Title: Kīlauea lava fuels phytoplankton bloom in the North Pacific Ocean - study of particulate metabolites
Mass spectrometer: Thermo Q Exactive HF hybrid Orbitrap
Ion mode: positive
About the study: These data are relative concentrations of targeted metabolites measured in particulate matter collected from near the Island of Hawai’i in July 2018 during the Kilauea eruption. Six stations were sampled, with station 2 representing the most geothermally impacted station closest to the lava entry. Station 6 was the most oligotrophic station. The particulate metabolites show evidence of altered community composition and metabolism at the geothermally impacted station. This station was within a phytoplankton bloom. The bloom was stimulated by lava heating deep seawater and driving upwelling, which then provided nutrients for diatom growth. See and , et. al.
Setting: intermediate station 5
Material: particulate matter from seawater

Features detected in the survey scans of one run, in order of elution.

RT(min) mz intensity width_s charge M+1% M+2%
14.83 228.2323 7.7e4 12 - - -
14.83 186.1853 5.6e4 23 - - -
14.83 180.0730 5.2e4 6 - - -
14.83 95.0496 5.1e4 4 - - -
14.83 101.0795 4.9e4 247 - - -
14.83 188.5635 4.8e4 10 - - -
14.83 407.7478 4.0e4 90 - - -
14.84 187.1264 8.9e4 18 - - -
14.84 142.0038 3.4e4 16 - - -
14.85 199.0537 5.8e4 21 - - -
14.85 182.0271 5.1e4 21 - - -
14.86 95.0496 4.7e4 3 - - -
14.88 105.0451 1.2e5 14 - - -
14.88 222.6005 3.7e4 5 - - -
14.89 94.5461 1.2e5 5 - - -
14.91 680.4807 2.7e5 3 1 47 12
14.91 708.5120 2.6e5 3 1 41 12
14.91 95.0495 4.7e4 2 - - -
14.91 91.0296 1.5e5 8 - - -
14.91 685.4358 4.6e4 3 1 46 -
14.93 95.0496 4.5e4 3 - - -
14.93 349.7891 4.2e4 104 - - -
14.95 144.9963 3.7e4 44 - - -
14.96 91.0296 1.4e5 2 - - -
14.96 94.5461 1.1e5 11 - - -
14.98 91.0296 1.4e5 2 - - -
15.00 95.0495 3.7e4 2 - - -
15.03 124.0413 3.5e4 39 - - -
15.09 94.5464 1.0e5 6 - - -
15.10 111.0206 2.2e5 2 - - -
15.10 105.0451 1.2e5 22 - - -
15.12 95.0496 3.6e4 12 - - -
15.12 593.5984 2.6e5 5 1 42 9
15.13 114.5586 1.5e5 417 - - -
15.13 133.0635 3.8e4 181 - - -
15.15 111.0206 2.3e5 3 - - -
15.16 94.5460 1.2e5 10 - - -
15.25 540.5354 6.7e4 8 1 35 -
15.25 104.0373 5.8e4 344 - - -
15.26 91.0296 1.4e5 18 - - -
15.33 91.0296 1.3e5 115 - - -
15.34 750.4074 4.6e4 4 1 54 51
15.34 94.5465 9.3e4 19 - - -
15.39 722.0169 4.3e4 141 - - -
15.42 105.0451 1.2e5 4 - - -
15.42 198.8622 4.5e4 118 - - -
15.44 95.0609 7.2e4 374 - - -
15.44 216.0951 5.7e4 14 - - -
15.44 198.9652 4.4e4 149 - - -
15.46 111.0206 2.3e5 4 - - -
15.46 94.5461 1.0e5 10 - - -
15.47 105.0451 1.1e5 3 - - -
15.50 196.8652 4.3e4 116 - - -
15.51 105.0451 1.1e5 4 - - -
15.53 111.0206 2.2e5 6 - - -
15.54 720.0198 7.6e4 198 - - -
15.57 196.0069 3.7e4 196 - - -
15.59 105.0451 1.1e5 3 - - -
15.60 111.0206 2.1e5 6 - - -
15.65 105.0451 1.1e5 5 - - -
15.68 164.9206 8.0e4 160 - - -
15.68 144.9679 3.5e4 25 - - -
15.70 248.1700 4.2e4 214 - - -
15.72 216.0957 5.5e4 28 - - -
15.73 111.0206 2.0e5 49 - - -
15.73 714.0287 4.1e4 186 - - -
15.74 345.0028 4.6e4 192 - - -
15.76 152.0567 5.0e4 234 - - -
15.76 722.9783 4.7e4 133 - - -
15.76 568.5668 3.7e4 8 1 54 -
15.77 94.5463 9.6e4 24 - - -
15.81 216.0960 5.6e4 18 - - -
15.84 94.5463 8.5e4 6 - - -
15.85 717.0615 7.7e4 194 - - -
15.85 105.0451 1.1e5 4 - - -
15.88 94.5466 7.8e4 5 - - -
15.88 343.0058 5.1e4 181 - - -
15.90 105.0451 1.0e5 3 - - -
15.91 94.5461 8.7e4 9 - - -
15.95 713.0674 1.6e5 200 - - -
15.95 711.0703 1.4e5 190 - - -
15.95 718.0228 9.3e4 211 - - -
15.96 716.0258 7.8e4 198 - - -
15.96 194.0098 5.1e4 206 - - -
15.98 105.0451 1.1e5 3 - - -
15.98 720.9813 3.6e4 162 - - -
16.02 216.0959 4.6e4 13 - - -
16.06 719.0585 3.5e4 164 - - -
16.09 94.5461 7.7e4 7 - - -
16.12 314.8679 3.6e4 75 - - -
16.15 216.0964 4.4e4 68 - - -
16.15 340.0475 4.5e4 185 - - -
16.29 105.0452 1.0e5 75 - - -
16.31 338.0503 5.4e4 184 - - -
16.36 94.5462 6.9e4 12 - - -
16.40 94.5462 6.8e4 9 - - -
16.51 94.5464 5.7e4 7 - - -
16.53 354.9321 5.3e4 205 - - -
16.56 715.0644 1.2e5 198 - - -
16.56 94.5464 6.4e4 9 - - -
16.59 297.9359 6.6e4 79 - - -
16.69 94.5463 5.9e4 5 - - -
16.71 94.5465 5.3e4 7 - - -
16.75 144.9678 3.6e4 17 - - -
16.77 94.5465 6.3e4 4 - - -
16.87 709.0733 7.1e4 196 - - -
16.87 298.7875 3.9e4 112 - - -
17.01 144.8904 3.5e4 4 - - -
17.04 94.5459 5.3e4 10 - - -
17.11 94.5465 3.9e4 10 - - -
17.17 94.5463 4.2e4 6 - - -
17.23 104.1074 1.3e5 120 1 6 -
17.30 144.9678 3.5e4 4 - - -
17.32 110.5220 4.0e4 3 - - -
17.41 110.5220 3.8e4 6 - - -
17.49 179.0638 4.3e4 164 - - -
17.50 158.1540 8.6e4 220 - - -
17.54 250.9879 6.0e4 167 - - -
17.57 225.1961 6.4e4 127 - - -
17.60 169.0886 3.9e4 46 - - -
17.61 174.1278 5.0e4 254 - - -
17.65 110.5220 3.4e4 6 - - -
17.66 162.9070 5.1e4 53 - - -
17.74 103.9559 3.1e5 202 - - -
17.77 144.8902 3.5e4 10 - - -
17.80 110.5220 3.5e4 3 - - -
17.81 107.9672 4.5e4 28 - - -
17.83 221.8997 2.0e5 67 - - -
17.84 103.9559 3.2e5 6 - - -
17.85 136.0216 1.3e5 38 - - -
17.86 203.9336 3.8e4 61 - - -
17.87 223.8967 7.0e4 63 - - -
17.88 425.2876 1.3e5 93 - - -
17.88 218.1572 5.4e4 69 - - -
17.89 217.1047 6.4e4 87 - - -
17.91 190.9019 5.5e4 29 - - -
17.92 201.1499 5.4e4 84 - - -
17.92 144.9959 4.9e4 11 - - -
17.93 180.8731 9.8e4 66 - - -
17.93 231.9285 7.1e4 29 - - -
17.93 173.0785 3.5e4 80 - - -
17.93 105.9541 1.6e5 85 - - -
17.93 145.9792 1.6e5 460 - - -
17.93 96.9223 4.0e4 172 - - -
17.94 147.9836 4.5e5 507 - - -
17.94 147.9773 7.7e4 287 - - -
17.96 140.1434 4.0e4 90 - - -
17.97 141.0788 1.5e5 1 - - -
17.99 121.0522 1.3e5 2 - - -
